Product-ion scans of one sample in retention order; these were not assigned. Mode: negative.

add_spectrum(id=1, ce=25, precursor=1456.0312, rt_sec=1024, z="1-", mz=np.array([281.250, 152.995, 417.243, 699.500, 78.958, 435.253, 1456.032]), height=np.array([100, 30, 30, 23, 20, 10, 8]))

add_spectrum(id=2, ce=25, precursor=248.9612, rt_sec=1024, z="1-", mz=np.array([112.985]), height=np.array([100]))

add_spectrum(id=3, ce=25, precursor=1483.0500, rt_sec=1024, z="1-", mz=np.array([281.249, 152.996, 78.958, 282.252, 279.234, 309.283, 417.243, 1483.045, 415.228, 310.286, 215.798, 418.248, 697.485, 307.266]), height=np.array([100, 80, 48, 43, 41, 27, 25, 17, 14, 12, 11, 10, 9, 9]))

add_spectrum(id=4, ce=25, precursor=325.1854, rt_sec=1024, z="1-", mz=np.array([325.185, 189.008, 177.193, 178.179]), height=np.array([100, 3, 2, 2]))

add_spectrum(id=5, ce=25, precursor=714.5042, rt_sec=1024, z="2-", mz=np.array([281.250, 255.233, 417.244, 282.252, 152.995, 253.218, 391.229, 216.803, 492.956]), height=np.array([100, 26, 14, 10, 8, 7, 6, 4, 4]))

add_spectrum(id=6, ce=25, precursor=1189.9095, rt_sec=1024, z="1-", mz=np.array([112.985, 301.900, 148.973, 230.743]), height=np.array([100, 24, 9, 8]))

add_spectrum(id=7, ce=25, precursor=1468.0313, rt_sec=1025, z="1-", mz=np.array([281.250, 152.996, 78.958, 255.234, 417.241, 295.267, 279.234, 283.267, 716.446, 886.257, 938.486, 245.294, 1407.920, 78.097]), height=np.array([100, 52, 37, 25, 19, 19, 15, 12, 11, 11, 11, 10, 10, 10]))

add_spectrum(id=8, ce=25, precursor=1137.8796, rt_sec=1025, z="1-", mz=np.array([112.985, 1129.353, 541.569, 79.199]), height=np.array([100, 12, 11, 9]))

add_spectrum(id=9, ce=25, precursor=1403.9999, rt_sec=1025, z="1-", mz=np.array([255.234, 281.250, 152.995, 391.227, 673.484, 78.958, 409.237, 1404.000, 417.243, 809.478, 729.513]), height=np.array([100, 52, 44, 41, 39, 26, 14, 14, 9, 4, 4]))

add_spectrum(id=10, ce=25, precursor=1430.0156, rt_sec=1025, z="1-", mz=np.array([281.250, 152.995, 255.234, 78.958, 417.243, 673.484, 699.500, 391.227, 1430.016, 435.253, 283.265, 253.218, 409.238]), height=np.array([100, 47, 46, 27, 26, 18, 18, 17, 12, 9, 9, 8, 7]))

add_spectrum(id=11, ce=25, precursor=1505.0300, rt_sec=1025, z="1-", mz=np.array([281.250, 214.902, 1505.009, 279.232, 220.506, 356.296, 78.959, 132.831, 761.730]), height=np.array([100, 63, 53, 41, 34, 33, 32, 32, 29]))

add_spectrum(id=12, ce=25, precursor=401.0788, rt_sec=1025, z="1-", mz=np.array([331.110, 357.088, 112.985, 313.100, 107.855, 148.015]), height=np.array([100, 46, 42, 36, 21, 19]))

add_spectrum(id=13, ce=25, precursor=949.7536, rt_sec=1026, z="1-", mz=np.array([215.212, 936.882, 886.497, 739.138]), height=np.array([100, 58, 57, 53]))

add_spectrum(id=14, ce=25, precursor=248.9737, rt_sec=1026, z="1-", mz=np.array([248.974, 112.985]), height=np.array([100, 53]))

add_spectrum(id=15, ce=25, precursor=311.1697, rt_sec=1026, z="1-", mz=np.array([174.956, 311.170, 146.961, 267.031]), height=np.array([100, 89, 10, 5]))

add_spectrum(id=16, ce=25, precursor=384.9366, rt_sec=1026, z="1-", mz=np.array([112.985, 180.973, 301.899, 107.898]), height=np.array([100, 20, 13, 6]))

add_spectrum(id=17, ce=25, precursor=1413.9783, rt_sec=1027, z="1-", mz=np.array([281.249, 152.996, 78.958, 253.217, 267.233, 671.478, 255.233, 466.323, 162.854, 207.959, 128.032, 133.110]), height=np.array([100, 94, 74, 57, 45, 38, 36, 32, 31, 28, 27, 27]))

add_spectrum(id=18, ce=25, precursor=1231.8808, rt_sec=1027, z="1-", mz=np.array([112.985, 122.869, 1189.325, 958.815, 243.934]), height=np.array([100, 13, 13, 12, 11]))

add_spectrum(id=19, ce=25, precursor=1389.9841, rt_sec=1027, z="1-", mz=np.array([255.233, 152.995, 78.958, 281.252, 241.218, 391.229]), height=np.array([100, 88, 79, 60, 50, 43]))

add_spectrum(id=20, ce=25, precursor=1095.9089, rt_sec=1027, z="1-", mz=np.array([1035.887, 168.043, 753.630, 281.250, 751.615, 283.266, 779.647, 78.958, 255.234]), height=np.array([100, 36, 35, 33, 33, 26, 15, 14, 13]))

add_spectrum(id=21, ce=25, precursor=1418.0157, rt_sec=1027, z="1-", mz=np.array([255.234, 281.250, 152.996, 269.250, 78.958, 391.228, 405.243, 687.502, 673.482, 1418.034, 417.239, 409.238, 295.265, 423.256]), height=np.array([100, 79, 72, 63, 46, 41, 27, 27, 26, 18, 17, 14, 10, 8]))

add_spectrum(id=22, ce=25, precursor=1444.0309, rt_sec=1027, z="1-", mz=np.array([281.250, 152.995, 78.958, 269.250, 417.243, 255.234, 1444.047, 687.500, 699.502, 295.266, 405.243, 435.255, 391.225, 282.252]), height=np.array([100, 61, 38, 31, 28, 19, 15, 14, 14, 12, 11, 10, 8, 7]))

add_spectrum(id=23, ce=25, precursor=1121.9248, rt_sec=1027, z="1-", mz=np.array([1061.905, 281.250, 779.651, 168.043, 283.266, 777.628, 78.958, 307.267, 394.994, 691.016, 648.814, 277.310, 600.673]), height=np.array([100, 60, 55, 40, 25, 24, 16, 8, 6, 6, 5, 5, 5]))

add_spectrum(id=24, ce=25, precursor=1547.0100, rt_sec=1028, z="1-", mz=np.array([281.249, 1479.012, 282.253, 152.995, 215.142, 215.122, 395.880, 264.313, 123.575, 95.405]), height=np.array([100, 42, 30, 17, 16, 15, 14, 12, 12, 12]))

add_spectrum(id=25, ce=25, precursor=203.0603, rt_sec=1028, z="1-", mz=np.array([161.013, 203.060, 114.938, 118.965, 160.893, 156.999, 158.997]), height=np.array([100, 26, 17, 12, 11, 6, 5]))

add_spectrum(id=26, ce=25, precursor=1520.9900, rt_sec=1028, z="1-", mz=np.array([281.250, 255.235, 1452.999, 282.254, 152.995, 535.102, 137.385, 76.712, 78.959]), height=np.array([100, 48, 45, 42, 37, 21, 20, 19, 19]))

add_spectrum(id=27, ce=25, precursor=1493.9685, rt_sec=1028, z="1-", mz=np.array([281.250, 255.235, 1425.953, 152.995, 831.456, 391.229, 78.958, 643.446, 1226.717, 923.750, 864.847, 961.657, 431.524, 246.070]), height=np.array([100, 81, 38, 31, 28, 20, 20, 18, 17, 17, 16, 16, 15, 14]))

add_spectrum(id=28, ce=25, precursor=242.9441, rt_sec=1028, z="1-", mz=np.array([174.956, 146.961]), height=np.array([100, 26]))

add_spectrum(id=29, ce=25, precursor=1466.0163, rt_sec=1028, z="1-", mz=np.array([281.250, 1465.998, 152.996, 255.235, 269.248, 845.476, 417.244, 295.265, 836.586, 116.843, 267.233, 1140.349, 236.168, 745.082]), height=np.array([100, 32, 26, 23, 22, 21, 15, 14, 13, 11, 11, 11, 11, 10]))

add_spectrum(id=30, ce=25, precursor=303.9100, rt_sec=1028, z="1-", mz=np.array([215.157, 235.927, 88.730, 142.706, 109.504, 94.452]), height=np.array([100, 92, 55, 45, 43, 42]))

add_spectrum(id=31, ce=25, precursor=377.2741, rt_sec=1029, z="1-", mz=np.array([104.953, 217.012, 81.431, 166.895, 105.157]), height=np.array([100, 56, 36, 36, 35]))

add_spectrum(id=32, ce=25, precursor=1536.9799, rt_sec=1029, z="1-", mz=np.array([281.250, 215.338, 1191.162, 660.470, 640.647, 282.253, 479.110, 84.102, 245.331]), height=np.array([100, 55, 38, 37, 36, 32, 30, 28, 26]))

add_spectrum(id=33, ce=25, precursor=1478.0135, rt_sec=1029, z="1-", mz=np.array([281.250, 1478.018, 857.474, 152.995, 417.242, 279.234, 283.265, 78.958]), height=np.array([100, 21, 19, 19, 17, 9, 6, 5]))

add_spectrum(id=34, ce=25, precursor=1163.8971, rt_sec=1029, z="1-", mz=np.array([112.985, 1055.416, 825.091, 539.842, 98.902]), height=np.array([100, 7, 7, 6, 6]))

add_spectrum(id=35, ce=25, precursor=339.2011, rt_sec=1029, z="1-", mz=np.array([339.201, 81.918, 95.037, 163.000, 185.894]), height=np.array([100, 3, 2, 2, 2]))

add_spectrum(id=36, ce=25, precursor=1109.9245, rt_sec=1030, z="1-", mz=np.array([1049.909, 283.266, 765.629, 435.925, 254.294]), height=np.array([100, 54, 41, 20, 18]))

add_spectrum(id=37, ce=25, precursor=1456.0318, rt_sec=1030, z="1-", mz=np.array([281.250, 152.995, 417.243, 78.958, 699.500, 435.253, 279.233, 1456.033, 283.266]), height=np.array([100, 33, 27, 25, 22, 9, 8, 8, 8]))

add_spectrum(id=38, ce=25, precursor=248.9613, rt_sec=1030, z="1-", mz=np.array([112.985]), height=np.array([100]))

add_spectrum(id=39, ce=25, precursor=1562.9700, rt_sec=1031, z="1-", mz=np.array([1426.975, 281.249, 273.038, 653.147, 179.946, 170.109, 770.078, 126.323, 75.575, 249.539]), height=np.array([100, 85, 62, 58, 52, 52, 52, 48, 47, 45]))

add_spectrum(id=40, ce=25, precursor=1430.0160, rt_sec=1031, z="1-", mz=np.array([281.250, 152.995, 255.234, 78.958, 417.243, 391.227, 699.502, 673.485, 1430.020, 253.218, 283.264, 435.253, 282.253, 409.236]), height=np.array([100, 47, 43, 31, 24, 16, 15, 14, 13, 10, 8, 7, 7, 5]))

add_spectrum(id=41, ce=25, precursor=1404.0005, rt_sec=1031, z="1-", mz=np.array([255.234, 281.250, 152.995, 391.227, 673.485, 78.958, 409.238, 1404.002, 417.242, 809.481]), height=np.array([100, 55, 46, 40, 38, 30, 15, 12, 10, 4]))

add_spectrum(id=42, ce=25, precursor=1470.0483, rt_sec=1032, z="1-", mz=np.array([281.250, 152.995, 78.958, 417.243, 295.267, 1470.029, 713.522, 699.504, 301.900, 435.251, 281.283, 309.282, 743.858, 1179.662]), height=np.array([100, 46, 33, 22, 22, 14, 13, 12, 12, 11, 8, 6, 5, 5]))

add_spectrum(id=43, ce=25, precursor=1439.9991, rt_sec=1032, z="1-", mz=np.array([281.250, 255.234, 1439.994, 152.996, 831.464, 269.250, 78.959, 391.230, 845.473, 267.234, 279.233, 216.792, 622.031, 558.941]), height=np.array([100, 87, 79, 58, 36, 34, 25, 20, 19, 16, 15, 14, 13, 12]))

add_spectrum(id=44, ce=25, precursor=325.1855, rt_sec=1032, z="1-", mz=np.array([325.185, 189.008, 104.953, 299.997, 265.087]), height=np.array([100, 9, 3, 2, 1]))

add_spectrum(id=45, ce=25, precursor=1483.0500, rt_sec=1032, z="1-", mz=np.array([281.250, 152.996, 301.901, 78.958, 283.264, 279.233, 282.252, 417.242, 692.851, 1283.159, 419.255, 436.786, 110.093, 105.124]), height=np.array([100, 98, 71, 54, 45, 29, 28, 26, 23, 21, 21, 20, 18, 18]))

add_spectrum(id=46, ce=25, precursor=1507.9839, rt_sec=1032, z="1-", mz=np.array([281.250, 255.234, 1440.011, 152.995, 269.249, 215.816, 147.044, 740.302, 155.792, 168.931]), height=np.array([100, 72, 61, 44, 41, 38, 37, 37, 35, 33]))

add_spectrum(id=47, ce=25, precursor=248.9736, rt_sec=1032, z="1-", mz=np.array([112.985, 248.974]), height=np.array([100, 92]))

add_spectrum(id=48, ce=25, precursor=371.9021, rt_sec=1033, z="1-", mz=np.array([235.926, 153.866, 130.624]), height=np.array([100, 18, 16]))

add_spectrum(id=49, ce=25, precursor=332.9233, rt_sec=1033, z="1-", mz=np.array([112.985, 265.149, 215.180, 159.969]), height=np.array([100, 21, 10, 5]))

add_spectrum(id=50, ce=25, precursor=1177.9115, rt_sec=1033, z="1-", mz=np.array([112.985, 1066.259, 142.046, 670.450, 179.846]), height=np.array([100, 13, 12, 12, 10]))

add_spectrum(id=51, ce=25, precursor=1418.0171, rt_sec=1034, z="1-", mz=np.array([255.234, 152.995, 281.250, 269.250, 78.958, 391.226, 687.502, 673.483, 405.241, 417.243, 409.236, 295.264, 253.220, 96.969]), height=np.array([100, 65, 60, 42, 39, 29, 25, 20, 19, 13, 11, 10, 5, 5]))

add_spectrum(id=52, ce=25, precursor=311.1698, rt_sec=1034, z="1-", mz=np.array([174.956, 311.170, 146.961]), height=np.array([100, 61, 8]))

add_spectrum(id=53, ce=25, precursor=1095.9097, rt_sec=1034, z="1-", mz=np.array([1035.886, 281.249, 753.633, 168.043, 751.614, 283.266, 255.234, 301.950, 779.645, 78.958, 1010.741, 222.922, 937.745, 111.984]), height=np.array([100, 44, 39, 33, 30, 29, 21, 18, 17, 13, 12, 11, 11, 10]))

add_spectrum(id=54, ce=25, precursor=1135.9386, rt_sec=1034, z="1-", mz=np.array([1075.923, 514.816, 369.094, 168.043]), height=np.array([100, 47, 43, 41]))

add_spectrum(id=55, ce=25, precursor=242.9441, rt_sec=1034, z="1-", mz=np.array([174.956, 146.961]), height=np.array([100, 26]))

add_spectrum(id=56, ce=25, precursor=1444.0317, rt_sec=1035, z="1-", mz=np.array([281.250, 152.996, 78.958, 255.234, 269.250, 417.244, 283.266, 295.266, 1444.011, 687.497, 391.227, 699.496, 267.234, 435.251]), height=np.array([100, 61, 37, 22, 21, 21, 17, 14, 14, 14, 11, 11, 11, 8]))

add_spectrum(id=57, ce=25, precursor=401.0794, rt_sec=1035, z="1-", mz=np.array([331.111, 357.090, 313.098, 319.978, 286.801, 155.020, 79.911]), height=np.array([100, 74, 57, 31, 28, 26, 26]))

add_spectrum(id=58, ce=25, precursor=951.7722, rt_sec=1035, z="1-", mz=np.array([283.298, 217.845, 392.336, 176.976, 171.097, 418.269, 400.080, 167.859]), height=np.array([100, 98, 90, 89, 85, 84, 81, 81]))

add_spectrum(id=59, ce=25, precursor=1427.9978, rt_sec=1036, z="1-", mz=np.array([281.250, 152.996, 253.217, 78.958, 417.243, 255.234, 1428.007, 279.234, 389.211, 301.946, 699.503, 671.466, 435.253, 391.228]), height=np.array([100, 57, 43, 36, 22, 21, 18, 15, 15, 14, 13, 11, 9, 8]))

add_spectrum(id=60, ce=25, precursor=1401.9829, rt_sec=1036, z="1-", mz=np.array([281.250, 253.217, 152.996, 255.233, 78.958, 391.228, 389.213, 1401.967, 673.480, 417.242, 671.460, 407.223, 409.234, 920.816]), height=np.array([100, 99, 93, 91, 50, 44, 33, 32, 31, 31, 27, 21, 14, 14]))

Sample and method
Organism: Homo sapiens
MS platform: ABI Sciex 6600 TripleTOF
Strain: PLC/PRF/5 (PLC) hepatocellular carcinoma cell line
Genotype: wild type
Material: Cultured cells
This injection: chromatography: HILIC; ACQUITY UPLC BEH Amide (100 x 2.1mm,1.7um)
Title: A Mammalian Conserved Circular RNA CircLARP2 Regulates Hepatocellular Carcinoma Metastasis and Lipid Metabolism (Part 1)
